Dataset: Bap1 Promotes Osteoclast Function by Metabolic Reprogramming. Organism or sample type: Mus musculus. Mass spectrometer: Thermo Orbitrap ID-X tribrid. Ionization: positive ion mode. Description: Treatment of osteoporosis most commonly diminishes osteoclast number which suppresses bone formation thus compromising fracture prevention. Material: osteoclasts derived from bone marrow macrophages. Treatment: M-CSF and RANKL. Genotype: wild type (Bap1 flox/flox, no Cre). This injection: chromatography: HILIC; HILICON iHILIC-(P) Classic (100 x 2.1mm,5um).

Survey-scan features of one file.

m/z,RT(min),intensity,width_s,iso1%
302.196,2.20,1.6e4,18,-
179.107,2.20,1.6e4,83,-
454.230,2.20,1.5e4,25,-
276.119,2.20,1.4e4,11,-
428.214,2.20,1.4e4,28,-
527.282,2.20,1.3e4,7,-
139.095,2.20,1.3e4,9,-
393.198,2.20,1.2e4,27,-
267.159,2.20,1.1e4,23,-
840.519,2.20,1.1e4,16,-
132.077,2.20,1.1e4,23,-
333.177,2.23,1.2e5,47,-
97.065,2.23,3.4e4,68,-
289.151,2.23,3.3e4,40,-
322.143,2.23,3.3e4,25,-
129.102,2.23,3.1e4,61,-
100.112,2.23,2.5e4,12,-
282.279,2.23,2.0e4,9,-
204.044,2.23,1.9e4,11,-
386.254,2.23,1.9e4,51,-
375.187,2.23,1.8e4,27,-
153.091,2.23,1.4e4,30,-
296.089,2.23,1.4e4,12,-
317.146,2.23,1.3e4,9,-
272.150,2.23,1.3e4,11,-
392.264,2.23,9.6e3,7,-
124.087,2.26,1.9e5,19,-
355.198,2.26,1.5e5,34,18
464.214,2.26,1.2e5,28,23
168.033,2.26,9.8e4,30,-
141.113,2.26,7.3e4,18,-
500.355,2.26,7.1e4,18,26
99.055,2.26,7.0e4,125,-
385.208,2.26,6.8e4,51,-
230.140,2.26,4.6e4,131,-
164.092,2.26,4.4e4,11,-
442.230,2.26,4.3e4,51,30
292.150,2.26,3.7e4,35,-
412.219,2.26,2.6e4,34,-
390.198,2.26,2.2e4,58,-
142.061,2.26,1.7e4,30,-
147.113,2.26,1.6e4,14,-
101.107,2.26,1.5e4,53,-
324.202,2.26,1.5e4,28,-
266.284,2.26,1.5e4,11,-
119.086,2.26,1.4e4,14,-
429.282,2.26,1.3e4,14,-
239.103,2.29,1.1e5,30,18
469.240,2.29,8.6e4,20,22
227.114,2.29,5.3e4,55,-
320.128,2.29,4.1e4,23,-
136.076,2.29,3.3e4,63,-
151.061,2.29,2.6e4,27,-
269.113,2.29,2.5e4,11,-
123.092,2.29,2.0e4,69,-
121.101,2.29,2.0e4,20,-
225.135,2.29,1.7e4,74,-
284.160,2.29,1.7e4,51,-
365.207,2.29,1.5e4,80,-
342.177,2.29,1.4e4,12,-
256.300,2.32,2.1e4,12,-
211.133,2.32,1.1e4,78,-
290.123,2.35,4.2e4,14,-
251.077,2.35,2.2e4,9,-
114.091,2.35,1.8e4,49,-
306.191,2.35,1.5e4,65,-
169.086,2.35,1.4e4,39,-
183.102,2.35,1.2e4,18,-
97.076,2.38,6.2e4,18,-
386.203,2.38,2.8e4,49,-
129.066,2.38,1.4e4,48,-
144.066,2.38,1.3e4,18,-
148.087,2.38,1.2e4,12,-
456.245,2.41,9.4e4,60,-
377.146,2.41,8.4e4,16,19
215.139,2.41,4.3e4,21,-
387.297,2.41,3.7e4,18,-
212.078,2.41,3.2e4,11,-
244.154,2.41,3.1e4,19,-
233.915,2.41,3.1e4,30,-
137.096,2.41,2.2e4,65,-
429.318,2.41,2.1e4,21,-
244.191,2.41,1.6e4,14,-
447.228,2.41,1.6e4,28,-
75.100,2.41,1.3e4,28,-
152.107,2.41,1.2e4,14,-
70.065,2.41,9.0e3,18,-
266.139,2.43,9.6e4,16,17
432.209,2.43,3.5e4,21,-
74.060,2.43,2.4e4,27,-
255.159,2.43,1.7e4,27,-
206.154,2.43,1.3e4,60,-
408.259,2.43,1.0e4,11,-
124.087,2.46,1.8e5,11,-
268.111,2.46,8.4e4,18,-
173.478,2.46,7.2e4,11,-
334.180,2.46,2.3e4,40,-
247.144,2.46,2.1e4,12,-
360.188,2.46,1.9e4,27,-
169.097,2.46,1.7e4,42,-
101.060,2.46,1.5e4,75,-
367.161,2.46,1.3e4,21,-
121.966,2.46,1.3e4,30,-
123.067,2.46,1.0e4,18,-
479.192,2.49,1.6e5,16,20
372.078,2.49,1.2e5,16,-
125.071,2.49,8.6e4,128,-
67.026,2.49,4.9e4,16,-
119.035,2.49,4.7e4,25,-
67.025,2.49,4.3e4,12,-
244.129,2.49,4.3e4,18,-
364.233,2.49,2.4e4,77,-
298.115,2.49,2.3e4,11,-
390.088,2.49,2.3e4,12,-
75.055,2.49,2.0e4,25,-
96.044,2.49,1.7e4,48,-
181.122,2.49,1.7e4,42,-
422.275,2.49,1.4e4,37,-
334.222,2.49,1.3e4,43,-
73.076,2.49,1.1e4,30,-
268.097,2.52,2.0e5,11,-
150.113,2.52,1.3e5,16,-
133.063,2.52,5.0e4,21,-
170.118,2.52,4.6e4,125,-
165.113,2.52,4.4e4,127,-
336.122,2.52,4.3e4,14,-
259.148,2.52,3.9e4,30,-
371.081,2.52,3.8e4,14,-
235.913,2.52,3.7e4,23,-
268.122,2.52,3.3e4,12,-
125.107,2.52,2.9e4,37,-
457.249,2.52,2.8e4,39,-
255.109,2.52,2.6e4,19,-
294.100,2.52,2.6e4,16,-
258.108,2.52,2.2e4,11,-
330.026,2.52,2.2e4,11,-
110.060,2.52,2.0e4,55,-
127.087,2.52,2.0e4,21,-
632.416,2.52,1.6e4,28,-
180.102,2.52,1.6e4,11,-
191.103,2.52,1.5e4,34,-
571.393,2.52,1.5e4,21,-
139.087,2.52,1.4e4,50,-
768.554,2.52,1.3e4,18,-
378.248,2.52,1.2e4,35,-
125.060,2.52,9.2e3,11,-
157.086,2.52,8.4e3,19,-
137.059,2.55,6.5e4,12,-
104.107,2.55,5.6e4,21,-
112.051,2.55,4.7e4,14,-
368.137,2.55,3.9e4,7,-
268.120,2.55,3.8e4,16,-
428.275,2.55,1.3e4,53,-
461.181,2.55,1.3e4,16,-
520.349,2.55,1.2e4,43,-
188.128,2.55,1.2e4,23,-
136.065,2.58,4.0e4,16,-
114.064,2.58,2.8e4,11,-
116.107,2.58,1.5e4,48,-
394.180,2.58,1.1e4,37,-
202.109,2.58,1.1e4,53,-
173.479,2.61,7.1e4,18,-
124.076,2.61,3.3e4,123,-
527.292,2.61,2.3e4,30,-
376.233,2.61,1.3e4,53,-
412.254,2.61,9.2e3,12,-
338.217,2.61,9.0e3,30,-
186.112,2.61,8.1e3,28,-
227.125,2.64,1.1e5,9,-
126.066,2.64,9.4e4,7,-
114.069,2.64,7.2e4,11,-
115.063,2.64,5.4e4,11,-
125.082,2.64,1.5e4,34,-
120.056,2.64,1.3e4,90,-
213.113,2.64,1.3e4,21,-
269.175,2.64,1.2e4,32,-
342.177,2.64,9.2e3,30,-
165.102,2.64,7.5e3,14,-
114.069,2.67,3.7e4,7,-
355.172,2.67,3.3e4,12,-
466.175,2.67,2.0e4,14,-
141.091,2.67,1.9e4,53,-
325.154,2.67,1.9e4,9,-
114.070,2.67,1.8e4,19,-
499.251,2.67,1.5e4,32,-
212.128,2.67,1.4e4,30,-
248.170,2.67,1.3e4,30,-
811.605,2.67,1.2e4,16,-
267.159,2.67,1.1e4,19,-
526.431,2.67,9.6e3,12,-
209.103,2.70,5.3e4,14,-
133.063,2.70,3.7e4,9,-
125.090,2.70,1.6e4,71,-
174.113,2.70,1.2e4,12,-
87.092,2.70,8.6e3,27,-
232.129,2.73,4.6e4,63,-
242.114,2.73,3.4e4,9,-
617.402,2.73,1.4e4,30,-
375.188,2.73,1.2e4,57,-
386.212,2.73,1.2e4,18,-
